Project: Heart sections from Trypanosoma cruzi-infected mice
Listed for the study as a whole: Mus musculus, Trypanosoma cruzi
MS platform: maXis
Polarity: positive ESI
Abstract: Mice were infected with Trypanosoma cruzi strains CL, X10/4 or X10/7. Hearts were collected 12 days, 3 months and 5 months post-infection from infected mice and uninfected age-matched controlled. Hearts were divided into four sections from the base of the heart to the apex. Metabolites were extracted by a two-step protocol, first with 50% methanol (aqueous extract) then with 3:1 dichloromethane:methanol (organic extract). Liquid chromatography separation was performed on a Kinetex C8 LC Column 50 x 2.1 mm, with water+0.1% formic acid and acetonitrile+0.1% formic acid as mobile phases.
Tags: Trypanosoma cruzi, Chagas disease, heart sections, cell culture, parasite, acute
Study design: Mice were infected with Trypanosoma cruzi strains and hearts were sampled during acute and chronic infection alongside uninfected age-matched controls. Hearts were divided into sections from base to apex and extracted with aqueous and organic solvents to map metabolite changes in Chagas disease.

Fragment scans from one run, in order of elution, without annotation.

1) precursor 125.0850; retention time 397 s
83.0586 906
84.0459 154
84.0789 145
97.0462 131
97.0749 219
107.0605 308
125.0837 999

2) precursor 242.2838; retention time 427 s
129.0480 371
163.1433 137
242.2856 999

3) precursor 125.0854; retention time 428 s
80.0467 710
83.0584 457
84.0438 450
125.0817 999

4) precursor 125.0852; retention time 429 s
83.0606 424
84.0430 252
96.0555 164
125.0836 999

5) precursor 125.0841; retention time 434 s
83.0599 999
84.0423 73
84.0518 70
84.0815 84
97.0619 67
105.9877 64
107.0575 76
108.0565 81
125.0842 383

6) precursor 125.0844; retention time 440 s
78.0338 37
80.0463 64
83.0591 999
84.0415 68
84.0618 206
84.0787 52
85.0276 68
85.0584 48
97.0423 62
107.0654 95
125.0821 430

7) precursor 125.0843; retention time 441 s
81.0512 55
83.0597 999
84.0431 170
84.0624 96
97.0721 43
107.0565 183
108.0491 55
108.0801 48

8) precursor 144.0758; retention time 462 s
85.0394 649
103.9494 78
121.9669 999
125.9646 138
131.0703 156
131.9621 346

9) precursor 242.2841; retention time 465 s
85.0930 77
93.0576 81
113.0168 57
129.0460 136
136.0997 72
145.0771 59
158.1215 120
165.0997 64
168.0817 44
173.1046 66
183.0913 81
184.0998 68
186.1008 77
188.1308 75
202.1639 26
242.2859 999

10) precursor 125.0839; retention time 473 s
77.0368 76
80.0489 110
81.0559 135
82.0659 76
83.0591 999
84.0464 251
85.0475 74
97.0746 93
107.0599 291
125.0829 906

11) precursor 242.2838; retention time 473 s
113.0138 82
123.1285 49
129.0454 107
131.0266 53
145.0406 53
148.0882 55
159.0810 55
183.1149 36
185.1072 78
199.0819 78
211.0887 73
223.1626 184
242.2856 999

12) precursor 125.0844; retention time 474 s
83.0590 999
83.0816 65
84.0453 74
84.0599 130
85.0445 67
96.0545 56
107.0595 165
108.0632 58
125.0880 868

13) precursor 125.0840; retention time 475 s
80.0500 46
83.0595 999
84.0442 180
84.0576 120
95.0614 46
96.0628 56
107.0588 168
108.0307 40
108.0600 57
125.0841 830

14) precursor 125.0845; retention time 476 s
78.0357 48
80.0462 46
81.0519 150
83.0593 522
84.0432 132
84.0647 45
98.0721 55
99.0725 45
100.9480 36
106.0639 46
107.0590 94
108.0646 27
125.0830 999

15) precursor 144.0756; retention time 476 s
85.0394 233
86.0402 122
121.9653 999
123.9257 53

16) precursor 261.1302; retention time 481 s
121.0744 322
130.0631 139
146.0714 49
147.1136 161
155.0778 161
156.0833 152
161.0959 99
179.1003 112
188.0958 175
201.0482 121
227.1215 139
245.1503 202
259.1575 103
261.1279 999

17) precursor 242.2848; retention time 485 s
83.0831 75
109.0631 96
113.0206 106
114.0158 78
115.0524 49
123.1197 117
129.0532 166
130.1221 96
136.0964 96
146.0947 34
147.0780 228
161.0808 54
168.0605 67
185.1060 88
199.0902 67
199.2294 70
242.2856 999

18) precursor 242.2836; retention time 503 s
81.0685 86
95.0141 92
106.0643 31
115.0519 33
121.0755 62
130.0504 99
136.0773 40
140.0324 81
147.0747 64
159.1160 81
164.0896 29
178.0895 42
200.0457 53
213.0796 51
225.1698 77
226.1045 101
242.2862 999

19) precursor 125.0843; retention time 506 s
83.0587 999
84.0080 37
84.0464 109
86.0949 40
90.0506 32
100.9503 53
101.9452 32
106.0697 61
107.0592 216
108.0549 49
109.0634 35
110.0805 47
125.0825 315

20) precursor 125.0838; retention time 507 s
80.0457 36
83.0595 999
84.0563 130
85.0631 44
107.0596 249
125.0831 901

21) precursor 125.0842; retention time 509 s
81.0518 119
83.0595 999
84.0415 47
84.0558 192
97.0437 37
105.0427 43
107.0575 282
125.0827 411

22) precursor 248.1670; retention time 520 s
83.0595 102
107.0587 123
124.0858 999
125.0898 93
145.0502 33
148.0860 64

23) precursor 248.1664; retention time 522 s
81.0677 52
83.0632 119
84.0615 43
95.0636 39
107.0586 86
124.0850 999
125.0868 69
148.0879 47
165.1138 36
204.1342 49
230.0651 32

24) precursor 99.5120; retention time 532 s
74.9370 298
78.9964 319
88.0085 457
94.9410 372
97.0081 999
98.0072 744

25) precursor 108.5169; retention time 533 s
84.0031 142
85.0083 284
88.0637 84
88.0835 46
94.0118 163
94.9386 84
97.0097 685
98.0070 401
98.1295 213
102.9577 100
106.0151 999
107.0145 280

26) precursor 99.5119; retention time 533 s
74.9383 148
76.9962 221
87.9546 346
88.0037 545
92.9486 312
93.9573 170
94.9415 153
97.0085 999
98.0072 346

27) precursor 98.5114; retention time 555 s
81.9986 143
82.9951 192
84.0012 143
87.0045 737
87.9139 127
89.9347 86
90.9452 123
96.0088 999

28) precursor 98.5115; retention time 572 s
84.0013 267
85.0242 353
86.0062 456
87.0025 740
90.1002 284
90.9461 319
96.0096 999

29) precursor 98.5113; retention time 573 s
74.9637 107
83.0878 178
84.0009 210
87.0029 500
88.9510 277
90.9474 143
91.0684 54
95.9537 143
96.0094 999

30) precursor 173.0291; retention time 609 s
84.9596 999
88.0101 155
89.9385 240
97.9379 111
102.9428 142
102.9694 275
107.9477 146
108.9574 111
117.0150 191
118.9835 160
122.0135 124
125.9607 750
126.9989 124
128.9966 124
136.9342 124
149.9376 129
150.0175 244
